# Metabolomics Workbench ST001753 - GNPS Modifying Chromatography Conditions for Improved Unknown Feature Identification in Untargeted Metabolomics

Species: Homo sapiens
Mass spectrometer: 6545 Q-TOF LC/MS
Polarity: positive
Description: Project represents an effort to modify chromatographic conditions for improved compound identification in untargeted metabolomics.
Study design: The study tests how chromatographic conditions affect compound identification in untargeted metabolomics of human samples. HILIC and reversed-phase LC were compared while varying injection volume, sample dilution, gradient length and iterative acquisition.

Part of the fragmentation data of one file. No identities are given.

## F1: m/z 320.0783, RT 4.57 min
MZ  norm. int.
216.017  1000
262.024  417
84.068  394
129.091  334
198.005  231
218.034  197
153.041  177
193.016  171
163.025  164
81.057  162
240.011  152
57.022  141
134.012  138
127.074  119
283.697  110
170.010  109
161.048  102
97.016  96

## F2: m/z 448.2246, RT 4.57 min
MZ  norm. int.
84.069  1000
147.100  840
166.070  510
378.112  412
301.132  382
120.064  376
267.093  327
274.109  312
186.035  277
210.995  273
230.093  265
130.072  224
138.039  220
269.958  219
385.171  218
273.130  208
101.091  205
229.982  198

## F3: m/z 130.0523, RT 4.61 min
MZ  norm. int.
84.069  1000
84.032  614
77.027  524
130.051  440
56.932  425
56.039  419
103.041  409
72.926  143
41.030  102
71.918  87
69.927  79
70.054  74
69.021  74
97.955  73
55.044  63
57.932  59
85.055  43
84.944  39

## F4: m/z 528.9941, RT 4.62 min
MZ  norm. int.
275.976  1000
196.019  358
166.072  112
276.978  112
349.122  61
346.053  53
133.081  51
363.978  40
400.925  39
169.065  37
441.067  35
206.946  33
398.991  28
364.981  25
447.052  23
242.131  21
364.006  20
363.024  18

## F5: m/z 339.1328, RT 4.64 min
MZ  norm. int.
211.036  1000
176.000  750
160.064  602
322.073  562
134.046  561
70.054  531
202.073  530
235.011  456
174.009  438
175.030  428
303.117  408
136.049  402
277.127  374
116.056  355
203.997  328
321.096  316
120.065  305
164.094  292

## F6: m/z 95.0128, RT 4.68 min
MZ  norm. int.
51.013  1000
77.028  740
55.044  706
91.041  273
54.032  222
41.031  208
80.038  207
68.041  196
67.027  188
66.959  186
67.007  176
67.043  149
79.032  129
66.034  119
93.059  105
51.041  23
77.062  21
55.079  17

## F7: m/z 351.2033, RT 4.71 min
MZ  norm. int.
130.079  1000
177.094  932
174.043  785
129.095  769
120.075  668
147.105  658
84.074  511
175.048  365
294.174  176
263.027  133
316.156  101
261.006  90
280.082  87
183.049  85
105.041  84
178.096  73
176.058  70
333.116  70

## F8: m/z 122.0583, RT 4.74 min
MZ  norm. int.
105.056  1000
78.037  601
104.053  425
79.041  308
92.051  230
107.069  174
95.073  156
95.039  127
51.018  120
93.056  113
80.934  68
118.058  64
67.025  58
77.034  53
81.931  52
65.018  52
93.893  47
66.040  47

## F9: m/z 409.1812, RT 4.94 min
MZ  norm. int.
118.121  1000
325.138  239
296.133  143
373.160  98
118.085  96
337.134  79
225.095  76
218.969  75
97.029  75
234.929  64
350.172  59
184.093  58
208.057  54
195.086  50
328.979  49
111.042  46
293.149  44
223.079  43

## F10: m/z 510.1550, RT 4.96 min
MZ  norm. int.
312.019  1000
411.086  469
315.077  113
337.012  59
313.015  59
237.089  55
218.968  48
235.100  44
122.059  44
465.208  40
410.929  37
256.966  36
331.123  35
335.049  35
257.064  34
286.921  33
317.048  30
358.006  30

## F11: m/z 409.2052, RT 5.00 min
MZ  norm. int.
296.134  1000
225.097  705
118.122  331
325.136  196
208.065  106
197.101  94
110.072  92
218.970  86
278.122  81
184.095  73
337.132  57
373.157  54
260.109  47
232.116  44
297.136  44
210.072  42
214.010  42
73.028  42

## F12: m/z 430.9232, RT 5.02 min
MZ  norm. int.
234.942  1000
255.180  461
110.069  448
313.024  279
232.060  241
120.995  240
314.082  236
121.062  193
299.117  193
332.013  190
256.988  175
257.028  169
257.076  156
269.914  152
288.058  150
235.938  142
209.127  136
284.121  126

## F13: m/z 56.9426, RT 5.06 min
MZ  norm. int.
56.943  1000
42.035  828
41.026  231
43.019  132
40.028  75
54.938  61

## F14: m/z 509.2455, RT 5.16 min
MZ  norm. int.
333.164  1000
351.178  848
405.187  688
420.192  681
110.072  586
127.018  580
283.057  479
343.138  396
491.712  384
405.088  377
474.655  342
260.114  316
509.242  305
174.971  301
111.079  280
207.087  279
392.986  273
179.091  247

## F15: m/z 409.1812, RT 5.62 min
MZ  norm. int.
325.136  1000
208.062  416
374.158  317
233.124  299
217.108  294
373.155  289
188.052  278
196.088  231
110.071  225
355.145  217
247.140  216
233.140  190
130.085  185
226.070  178
278.220  165
194.078  161
164.071  152
186.102  147

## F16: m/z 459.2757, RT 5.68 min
MZ  norm. int.
459.273  1000
215.136  209
228.112  144
216.141  101
136.061  92
345.150  79
256.120  75
301.153  70
245.148  61
250.029  60
410.071  59
70.064  56
227.116  55
398.935  50
274.139  49
168.062  48
187.068  48
397.076  42

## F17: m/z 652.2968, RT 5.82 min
MZ  norm. int.
652.292  1000
555.137  136
624.299  95
381.143  88
189.088  81
610.334  74
601.175  74
157.110  72
221.077  70
325.055  60
114.100  56
438.739  54
311.122  52
624.253  51
112.051  48
294.160  44
274.123  44
571.919  44

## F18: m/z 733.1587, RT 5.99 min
MZ  norm. int.
520.148  1000
521.151  286
502.142  171
484.127  105
522.166  93
502.923  85
588.971  81
458.153  81
520.983  73
439.970  68
295.039  63
536.405  61
498.153  56
520.100  50
446.066  48
258.107  47
373.055  43
334.056  41

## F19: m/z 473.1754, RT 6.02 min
MZ  norm. int.
208.059  1000
389.134  854
437.151  570
194.083  472
84.080  380
467.707  342
178.954  330
353.150  322
269.090  299
262.034  282
393.114  278
246.183  278
372.020  271
234.046  267
238.075  259
127.035  257
275.976  253
390.136  250

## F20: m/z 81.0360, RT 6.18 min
MZ  norm. int.
62.964  1000
53.038  211
41.041  82

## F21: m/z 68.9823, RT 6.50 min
MZ  norm. int.
41.039  1000
42.035  808
52.020  117
53.938  81
42.245  64
55.934  27
42.377  26

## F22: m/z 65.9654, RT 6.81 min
MZ  norm. int.
65.966  1000
40.029  158

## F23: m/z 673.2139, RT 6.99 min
MZ  norm. int.
469.114  1000
205.096  909
188.070  846
470.118  194
469.574  117
390.068  105
258.146  103
142.948  101
226.108  93
228.080  75
615.847  71
339.046  71
462.108  60
339.003  52
452.077  50
188.119  46
246.992  45
449.141  44

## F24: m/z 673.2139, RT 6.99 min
MZ  norm. int.
469.111  1000
205.094  563
206.098  193
227.076  167
188.070  145
409.089  91
447.100  78
448.136  68
451.186  67
495.023  64
159.089  62
470.125  62
468.716  49
368.994  45
258.106  39
267.015  35
473.271  33
409.048  31

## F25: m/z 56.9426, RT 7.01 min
MZ  norm. int.
56.945  1000
42.035  737

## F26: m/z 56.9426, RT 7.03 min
MZ  norm. int.
42.036  1000
56.942  677

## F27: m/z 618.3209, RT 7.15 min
MZ  norm. int.
618.319  1000
491.687  104
321.068  80
321.030  77
188.068  72
558.719  70
402.241  62
424.675  62
228.077  56
519.273  54
221.781  53
520.687  50
600.141  47
227.065  41
272.130  38
549.710  37
391.186  36
317.209  36

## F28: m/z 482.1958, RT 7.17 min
MZ  norm. int.
278.105  1000
188.068  587
260.096  234
482.189  189
205.092  173
352.111  167
249.057  120
300.120  96
393.227  86
449.132  81
446.228  76
424.173  70
182.092  65
333.110  64
84.042  63
174.021  59
279.105  56
404.924  56

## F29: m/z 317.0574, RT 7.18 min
MZ  norm. int.
143.001  1000
188.015  277
201.042  271
84.960  233
215.024  200
155.036  187
213.011  95
259.018  84
183.028  64
97.969  46
86.096  46
110.069  44
227.122  39
44.050  38
189.017  38
116.016  32
271.120  31
173.997  31

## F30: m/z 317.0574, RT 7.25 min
MZ  norm. int.
143.001  1000
188.014  472
84.960  382
215.025  279
201.043  276
259.015  112
155.038  74
169.083  62
213.010  48
114.089  45
167.060  41
96.996  40
86.095  36
127.067  34
226.971  33
189.014  30
201.125  29
271.042  28
